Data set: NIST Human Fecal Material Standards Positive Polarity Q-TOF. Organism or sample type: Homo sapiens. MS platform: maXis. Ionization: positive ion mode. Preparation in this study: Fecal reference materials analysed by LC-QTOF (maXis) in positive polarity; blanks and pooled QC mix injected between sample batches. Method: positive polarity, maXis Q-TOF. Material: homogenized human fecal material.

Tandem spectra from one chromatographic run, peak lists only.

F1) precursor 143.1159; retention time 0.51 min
strong (>30%): 113.027 112.020
medium (5-30%): 126.035 115.024
weak (<5%): 95.058 114.032 72.001 70.993 80.046 98.094 122.058

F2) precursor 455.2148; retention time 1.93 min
strong (>30%): 223.070 195.075
medium (5-30%): 245.112 136.074 116.068 224.073 294.145 86.094 322.140 196.080 120.078 129.101 229.155
weak (<5%): 166.050

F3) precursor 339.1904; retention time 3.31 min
strong (>30%): 164.069 136.074
medium (5-30%): 182.079 165.072 124.073
weak (<5%): 180.100 126.089 137.076 83.084

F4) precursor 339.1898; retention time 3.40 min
strong (>30%): 164.068 136.074
medium (5-30%): 182.079 165.072 126.089
weak (<5%): 83.084 120.079 137.078 124.073 183.083 180.101 110.069

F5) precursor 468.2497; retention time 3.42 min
strong (>30%): 344.173
medium (5-30%): 345.176 343.165 156.075 285.158 468.250 180.100 110.069
weak (<5%): 347.170 271.142 286.163 346.178 466.292

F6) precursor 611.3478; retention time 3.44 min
strong (>30%): 466.234 467.240 468.249 611.344 591.318 343.165 486.260
medium (5-30%): 344.171 470.264 345.179 180.100 359.159 609.329 592.323

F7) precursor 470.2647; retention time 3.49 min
strong (>30%): 345.180 470.265
medium (5-30%): 344.172 346.183 180.100 166.084 285.158 156.075 468.307 182.090 126.089 110.069
weak (<5%): 347.179 343.165

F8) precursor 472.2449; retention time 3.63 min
strong (>30%): 180.100
medium (5-30%): 347.160 303.170 181.103 168.064
weak (<5%): 124.074 345.181 348.163 168.100 304.174

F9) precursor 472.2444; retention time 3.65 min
strong (>30%): 180.100
medium (5-30%): 347.160 181.103 303.169 168.064 168.100
weak (<5%): 124.074 348.163 345.180 304.173

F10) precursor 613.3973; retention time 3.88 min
strong (>30%): 180.100 182.116 307.201
medium (5-30%): 303.170 181.104 304.174 247.179 308.204 183.119 485.247 305.181 329.183
weak (<5%): 289.191 164.105

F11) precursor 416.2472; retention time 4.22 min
strong (>30%): 230.119 242.119 184.114
medium (5-30%): 288.124 228.104 231.122 132.009 224.110 187.078 414.327 158.025 289.128 180.100 182.099

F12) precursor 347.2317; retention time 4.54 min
strong (>30%): 347.233 175.084 221.090 149.068 218.081
medium (5-30%): 192.064 287.209 158.058 256.262 91.053 330.204 130.064 244.207 222.093

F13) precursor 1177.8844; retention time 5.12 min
strong (>30%): 357.279
medium (5-30%): 358.282 375.290 785.595 786.598 339.268
weak (<5%): 376.293 359.285 767.584 393.300

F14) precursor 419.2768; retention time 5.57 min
strong (>30%): 419.276 417.261
medium (5-30%): 359.255 360.261
weak (<5%): 416.249 315.225 106.048 161.130 357.242 309.256 95.084 165.087 121.098 149.095

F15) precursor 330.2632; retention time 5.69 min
strong (>30%): 328.321
medium (5-30%): 104.069 310.309 135.042
weak (<5%): 93.067 107.085 312.325 135.116 102.053 121.101 139.109 69.068 111.117 280.297

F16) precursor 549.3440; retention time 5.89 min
strong (>30%): 257.163
medium (5-30%): 258.167 180.100
weak (<5%): 547.360 229.169

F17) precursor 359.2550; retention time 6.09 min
strong (>30%): 359.255
weak (<5%): 95.083 147.114 135.117 299.234 121.100 236.162 109.100 107.083 163.145 145.100 191.174 357.286 97.061

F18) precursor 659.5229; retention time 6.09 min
strong (>30%): 359.255
medium (5-30%): 360.259 323.255
weak (<5%): 361.264 324.259

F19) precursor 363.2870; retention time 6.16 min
strong (>30%): 363.288
medium (5-30%): 294.314 361.268
weak (<5%): 295.326 121.099 126.061 81.069 95.084 321.240 135.114 346.311 93.066 361.228 177.162

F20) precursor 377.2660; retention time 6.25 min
strong (>30%): 377.267
medium (5-30%): 360.325 375.298 375.248 119.084

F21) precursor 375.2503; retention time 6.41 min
strong (>30%): 375.249
medium (5-30%): 120.078 81.067 121.098 109.099 107.047 107.082 113.055
weak (<5%): 215.178 79.051 149.093 131.084

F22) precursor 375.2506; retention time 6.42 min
strong (>30%): 375.250
medium (5-30%): 120.079 95.084 135.116 113.059 163.154 133.101 149.093 161.131 131.082 373.231 147.114 105.066 157.015

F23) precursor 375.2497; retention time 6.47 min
strong (>30%): 375.250
medium (5-30%): 113.058 125.019 373.268 179.140
weak (<5%): 119.085 95.047 123.077 109.098 321.246 357.286 294.247 123.114 157.098

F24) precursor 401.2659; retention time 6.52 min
strong (>30%): 401.266
medium (5-30%): 399.307
weak (<5%): 120.079 341.245 342.243 166.083 121.063 159.114 151.075 398.344 133.096 399.247 119.089 123.113

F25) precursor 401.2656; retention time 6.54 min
strong (>30%): 401.266
medium (5-30%): 399.309
weak (<5%): 120.079 341.244 125.019 113.058 135.114 398.338 95.046 299.234 119.085 166.083 139.069 163.144

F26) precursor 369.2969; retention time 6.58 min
strong (>30%): 369.296
medium (5-30%): 297.335 367.352 296.331
weak (<5%): 135.116 95.083 179.064 352.359 123.078

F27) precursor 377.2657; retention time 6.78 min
strong (>30%): 377.266
medium (5-30%): 113.057 125.020 295.262 95.048
weak (<5%): 114.060 317.239 296.265 109.098 247.241 135.115 191.075 121.098 95.083

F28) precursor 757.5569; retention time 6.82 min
strong (>30%): 403.282 377.266
medium (5-30%): 404.286 378.269 401.266
weak (<5%): 405.290 379.278

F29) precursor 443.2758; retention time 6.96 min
strong (>30%): 443.276
medium (5-30%): 383.256 95.048 301.253 441.313 384.258
weak (<5%): 440.311 81.032 95.083 107.047 135.114 121.097 109.098 107.084

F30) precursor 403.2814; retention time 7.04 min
strong (>30%): 403.283
medium (5-30%): 401.261 137.057 113.057
weak (<5%): 335.257 125.022 343.261 360.324

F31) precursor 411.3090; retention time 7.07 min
strong (>30%): 411.309
medium (5-30%): 209.075 345.237 223.091 149.093 123.040 81.068 147.114 409.213 179.065 181.079
weak (<5%): 121.058 271.205 409.326

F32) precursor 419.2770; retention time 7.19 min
strong (>30%): 419.275 277.251 95.047
medium (5-30%): 359.256 278.255 273.220 161.129 255.211 417.302 416.390 147.113 151.072 173.132 152.078

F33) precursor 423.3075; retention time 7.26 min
strong (>30%): 423.309
medium (5-30%): 237.109 363.284 123.040 421.222 81.070 421.293 406.368
weak (<5%): 109.101 365.197 121.100

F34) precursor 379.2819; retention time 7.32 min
strong (>30%): 379.283
medium (5-30%): 319.260 184.885 237.110

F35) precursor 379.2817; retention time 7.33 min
strong (>30%): 379.283
medium (5-30%): 319.258 237.104 320.259 377.188

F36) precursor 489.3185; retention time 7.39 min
strong (>30%): 489.319 165.089 429.297
medium (5-30%): 430.301 95.084
weak (<5%): 93.067 109.101 135.114 487.376 166.092 121.098 265.176 287.271 119.082

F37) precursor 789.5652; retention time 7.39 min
strong (>30%): 789.564
weak (<5%): 397.272 415.281 787.551 416.284 358.279

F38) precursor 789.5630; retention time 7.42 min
strong (>30%): 789.564
weak (<5%): 787.548 415.281 397.272 416.283 403.281 358.291 433.294 786.529 398.270

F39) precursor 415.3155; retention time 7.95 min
strong (>30%): 415.315
medium (5-30%): 345.239
weak (<5%): 413.317 151.072

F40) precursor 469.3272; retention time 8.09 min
strong (>30%): 469.328 104.990
medium (5-30%): 409.306 200.950 237.107 467.261 410.305 401.267
weak (<5%): 195.097 295.153 402.273 345.230 90.976

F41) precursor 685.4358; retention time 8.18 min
strong (>30%): 685.435
weak (<5%): 429.332 683.446 427.318 617.516 683.558

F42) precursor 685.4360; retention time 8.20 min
strong (>30%): 685.436
weak (<5%): 429.334 683.125 683.622 683.536 345.237

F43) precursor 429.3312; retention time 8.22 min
strong (>30%): 429.331
medium (5-30%): 90.975 158.962 226.949 165.088
weak (<5%): 191.105 427.323 149.094

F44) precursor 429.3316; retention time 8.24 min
strong (>30%): 429.331 158.962
medium (5-30%): 90.975 226.949 165.090
weak (<5%): 123.040 167.071 149.093 427.215 191.106 427.296 95.085

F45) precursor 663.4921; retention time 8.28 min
strong (>30%): 663.492
medium (5-30%): 421.267 576.460 457.325
weak (<5%): 577.462 645.480 334.234 422.269 661.528 226.949 558.450 128.029 403.252 495.263

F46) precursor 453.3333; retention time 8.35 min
strong (>30%): 187.035
medium (5-30%): 453.335 451.259 188.039 235.129 451.228 209.077
weak (<5%): 237.110 191.109 351.179 205.046 279.157

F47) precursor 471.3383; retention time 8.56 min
strong (>30%): 471.342 104.991 200.950
medium (5-30%): 411.319 64.974 412.325
weak (<5%): 158.962 403.293 119.007 401.245

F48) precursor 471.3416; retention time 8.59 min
strong (>30%): 471.341 200.951 104.990
medium (5-30%): 64.976 411.323 90.976 412.324 158.964
weak (<5%): 226.947

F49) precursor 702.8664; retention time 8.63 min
strong (>30%): 226.950
medium (5-30%): 158.962 362.926 90.975 430.913
weak (<5%): 227.953 294.938
